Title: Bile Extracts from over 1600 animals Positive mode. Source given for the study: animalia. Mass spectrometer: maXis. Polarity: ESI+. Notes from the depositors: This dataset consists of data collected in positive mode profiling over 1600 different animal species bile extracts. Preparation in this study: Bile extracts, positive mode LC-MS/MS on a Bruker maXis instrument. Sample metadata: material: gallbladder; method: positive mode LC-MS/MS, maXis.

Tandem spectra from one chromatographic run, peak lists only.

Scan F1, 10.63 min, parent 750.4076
176.977:5 313.212:3 327.076:3 617.510:35 618.444:3 618.506:15 693.236:4 709.154:4 709.382:100 710.381:29 711.223:4 711.383:42 712.289:3 712.343:4 712.390:11 713.406:5

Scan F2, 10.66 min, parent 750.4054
617.280:5 617.410:11 617.514:63 618.496:20 618.526:28 693.362:8 693.464:6 709.199:11 709.295:21 709.380:100 710.281:10 710.391:52 711.260:8 711.379:71 712.301:6 712.385:14 747.524:9 747.574:9

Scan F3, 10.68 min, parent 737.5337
226.958:5 327.226:5 328.233:6 361.271:6 668.606:6 668.794:5 669.536:100 670.541:46 671.561:14

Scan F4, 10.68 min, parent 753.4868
110.106:6 158.958:14 365.126:5 617.344:6 617.509:100 618.411:7 618.505:54 619.499:14 670.535:5 693.368:5 709.077:5 709.249:7 709.385:54 710.385:50 711.341:33 711.388:28 712.401:18 713.421:6 713.464:8 735.367:5 749.524:5 750.409:5

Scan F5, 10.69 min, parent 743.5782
109.099:10 195.099:19 439.322:18 441.387:5 461.331:8 465.357:5 487.333:5 488.345:8 489.302:6 489.336:11 490.370:6 493.377:7 516.335:5 549.470:6 571.438:10 571.493:9 605.467:12 607.516:12 617.511:20 618.516:6 743.583:100

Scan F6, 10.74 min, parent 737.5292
107.085:5 367.307:5 421.219:4 605.478:4 669.547:100 670.425:4 670.495:10 670.556:31 671.434:4 671.552:27 672.586:5

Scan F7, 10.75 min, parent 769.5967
95.085:6 167.063:5 195.098:23 197.106:7 226.956:10 303.220:6 341.201:5 489.322:8 489.356:7 491.362:7 513.358:5 514.317:5 515.370:6 575.473:5 597.509:5 617.511:6 631.528:53 632.462:9 632.528:18 633.537:16 643.509:11 644.518:5 698.570:8 727.484:5 728.474:9 767.525:5 767.601:11 769.593:100

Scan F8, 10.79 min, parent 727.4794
135.001:3 327.213:3 365.132:3 437.216:3 465.201:2 521.255:6 542.486:3 591.504:7 592.491:3 641.354:3 657.545:34 658.406:3 658.541:17 659.558:7 685.387:12 685.441:25 686.375:4 686.438:12 687.468:3 724.718:3 727.482:100

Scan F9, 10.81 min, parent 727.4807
158.964:2 353.317:2 429.293:2 453.247:3 454.146:2 521.260:2 543.482:2 589.250:2 589.435:2 591.513:2 657.429:2 657.540:25 658.476:6 658.545:13 659.542:4 685.316:2 685.443:22 686.386:2 686.438:10 687.447:3 725.472:3 727.481:100

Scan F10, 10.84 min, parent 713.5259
301.176:3 301.210:6 343.162:2 361.247:3 642.573:3 643.443:7 643.523:32 644.471:5 644.523:23 644.804:3 645.373:4 645.544:100 646.431:4 646.482:10 646.550:47 647.432:2 647.555:6 648.540:5 710.604:3

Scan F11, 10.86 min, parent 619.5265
289.941:6 331.957:7 370.316:7 393.971:13 413.933:9 413.979:7 455.992:13 475.997:9 477.989:20 540.002:34 557.975:9 558.021:7 617.477:12 617.516:10 619.525:100

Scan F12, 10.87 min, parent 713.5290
301.212:4 329.246:2 355.264:2 439.360:1 643.529:5 644.475:2 644.535:3 645.352:2 645.540:100 646.302:1 646.540:41 647.552:12 648.573:2 711.417:1

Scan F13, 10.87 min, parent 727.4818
645.532:2 657.543:6 658.550:1 659.553:2 685.418:5 686.410:2 725.461:2 727.479:100

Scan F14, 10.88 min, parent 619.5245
125.995:7 147.123:4 250.189:6 269.939:5 331.959:10 354.929:4 369.341:6 371.986:5 393.982:11 394.049:5 413.937:5 413.966:5 455.993:8 457.991:5 476.006:7 477.999:9 539.750:6 539.956:4 540.008:42 541.010:6 557.979:6 558.017:12 617.509:4 619.526:100

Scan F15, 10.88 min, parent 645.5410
643.518:6 645.539:100

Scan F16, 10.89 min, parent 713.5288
301.206:1 327.227:3 329.241:2 355.209:1 643.524:2 644.539:2 645.366:2 645.544:100 646.354:1 646.436:3 646.543:43 647.458:2 647.544:11 648.527:2 648.560:2

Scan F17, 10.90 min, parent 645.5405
643.533:6 645.541:100

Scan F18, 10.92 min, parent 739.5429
123.117:6 135.095:3 198.138:3 236.132:3 355.224:7 355.260:5 599.505:3 670.544:3 671.418:9 671.560:100 672.418:6 672.566:52 673.508:8 673.563:14

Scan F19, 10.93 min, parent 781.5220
134.997:4 158.968:5 207.101:3 336.080:3 645.353:3 645.450:12 645.542:100 646.428:5 646.529:35 647.548:12

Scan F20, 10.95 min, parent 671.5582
327.178:5 605.507:9 668.438:5 671.565:100

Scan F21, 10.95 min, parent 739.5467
137.116:2 327.207:2 355.254:4 671.361:4 671.558:100 672.386:2 672.445:4 672.563:42 673.577:15 674.559:3 676.027:2 701.484:2

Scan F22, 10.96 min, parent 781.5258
176.042:3 195.095:3 263.125:3 645.372:3 645.541:100 646.551:44 647.477:3 647.544:19 648.532:4 781.536:6

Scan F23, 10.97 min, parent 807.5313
102.124:10 158.959:6 177.174:5 184.073:12 207.096:5 233.116:5 597.515:5 605.412:5 671.225:5 671.370:7 671.426:12 671.561:100 672.482:10 672.564:58 673.539:18 673.573:15

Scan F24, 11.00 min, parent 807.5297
102.126:5 158.964:5 207.084:4 506.403:3 671.419:6 671.455:9 671.555:100 672.416:3 672.556:37 673.487:3 673.564:11

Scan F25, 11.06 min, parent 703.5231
161.133:3 175.145:3 184.067:4 335.182:100 336.128:3 336.183:22 337.116:3 365.135:4 646.551:2 701.503:3 703.525:38

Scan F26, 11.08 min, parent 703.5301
97.101:3 184.070:3 193.191:2 257.180:3 257.223:2 335.081:5 335.183:100 336.187:20 337.180:4 362.958:3 365.125:4 634.541:2 701.633:2 703.531:41

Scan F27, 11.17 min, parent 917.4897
158.962:57 196.168:4 226.912:14 226.951:100 227.944:6 294.935:15 337.106:6 849.662:4 915.672:8 915.747:4

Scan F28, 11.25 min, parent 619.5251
165.002:22 211.903:21 253.138:19 289.935:24 329.962:25 351.946:44 393.973:44 413.983:27 455.975:23 456.955:19 475.988:48 477.998:38 539.945:22 539.991:100 558.019:68 619.520:46

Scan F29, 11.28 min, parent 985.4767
158.964:40 200.956:4 226.951:100 271.123:3 294.931:11 362.918:5 443.029:4 531.336:3 645.531:3 916.668:4 981.755:4 983.730:4

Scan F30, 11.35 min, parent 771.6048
125.091:5 158.939:5 158.963:15 195.093:16 223.129:4 226.950:48 239.202:4 251.166:4 362.920:8 430.920:7 467.319:4 467.370:11 468.358:4 489.360:19 490.365:9 491.342:5 493.356:5 515.361:10 516.364:6 550.383:4 577.532:4 599.503:15 619.552:5 633.542:11 645.533:8 769.500:5 769.608:5 771.607:100
